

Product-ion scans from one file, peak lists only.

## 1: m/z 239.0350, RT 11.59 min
mass=239.035;height=100 / mass=211.040;height=14 / mass=197.024;height=1 / mass=195.045;height=12 / mass=167.050;height=1
